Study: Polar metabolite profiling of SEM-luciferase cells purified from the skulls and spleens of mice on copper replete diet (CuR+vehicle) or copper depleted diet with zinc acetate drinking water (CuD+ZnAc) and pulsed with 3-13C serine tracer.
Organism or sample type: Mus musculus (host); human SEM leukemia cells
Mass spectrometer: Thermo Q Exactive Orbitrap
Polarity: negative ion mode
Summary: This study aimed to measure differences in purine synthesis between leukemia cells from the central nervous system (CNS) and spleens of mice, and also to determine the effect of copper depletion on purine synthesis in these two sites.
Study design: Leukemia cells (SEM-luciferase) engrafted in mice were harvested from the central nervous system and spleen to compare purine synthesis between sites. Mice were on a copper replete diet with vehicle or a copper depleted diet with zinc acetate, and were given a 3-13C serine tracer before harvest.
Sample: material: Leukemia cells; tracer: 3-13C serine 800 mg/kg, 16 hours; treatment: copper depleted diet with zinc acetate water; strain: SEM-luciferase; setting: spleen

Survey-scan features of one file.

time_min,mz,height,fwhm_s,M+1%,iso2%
0.06,98.949,2.6e5,26,-,-
0.24,125.900,3.1e5,22,-,-
0.32,105.046,6.8e4,13,-,-
0.51,134.036,1.1e5,18,-,-
0.55,228.013,1.0e5,20,-,-
0.57,325.203,6.7e4,11,-,-
0.59,258.986,3.5e5,41,-,-
0.59,400.869,1.5e5,76,-,-
0.59,229.987,1.1e5,49,-,-
0.59,139.023,7.2e4,42,-,-
0.59,298.248,6.6e4,7,-,-
0.59,208.986,6.6e4,15,-,-
0.61,135.945,2.8e6,18,-,-
0.61,194.953,6.9e4,22,-,-
0.65,125.900,2.5e5,16,-,-
0.65,92.026,8.3e4,39,-,-
0.65,124.023,7.2e4,14,-,-
0.67,189.078,6.9e4,9,-,-
0.67,150.020,6.8e4,48,-,-
0.67,275.980,6.4e4,12,-,-
0.73,122.968,1.1e6,41,-,-
0.75,125.900,2.5e5,9,-,-
0.75,199.062,6.7e4,11,-,-
0.77,178.015,7.5e4,11,-,-
0.77,256.156,6.4e4,8,-,-
0.79,135.945,3.1e6,6,-,-
0.79,147.030,1.2e6,154,-,-
0.81,155.001,1.3e5,34,-,-
0.83,80.965,2.0e6,28,-,-
0.90,334.313,7.4e4,27,-,-
0.90,213.114,6.9e4,6,-,-
0.92,135.945,3.2e6,9,-,-
0.92,100.986,2.3e6,40,-,-
0.92,114.936,2.6e5,9,-,-
0.92,125.900,2.4e5,12,-,-
0.92,213.982,1.9e5,101,-,-
0.92,118.942,1.0e5,88,-,-
0.92,456.836,1.0e5,75,-,-
0.92,395.152,6.9e4,47,-,-
0.92,168.984,6.9e4,57,-,-
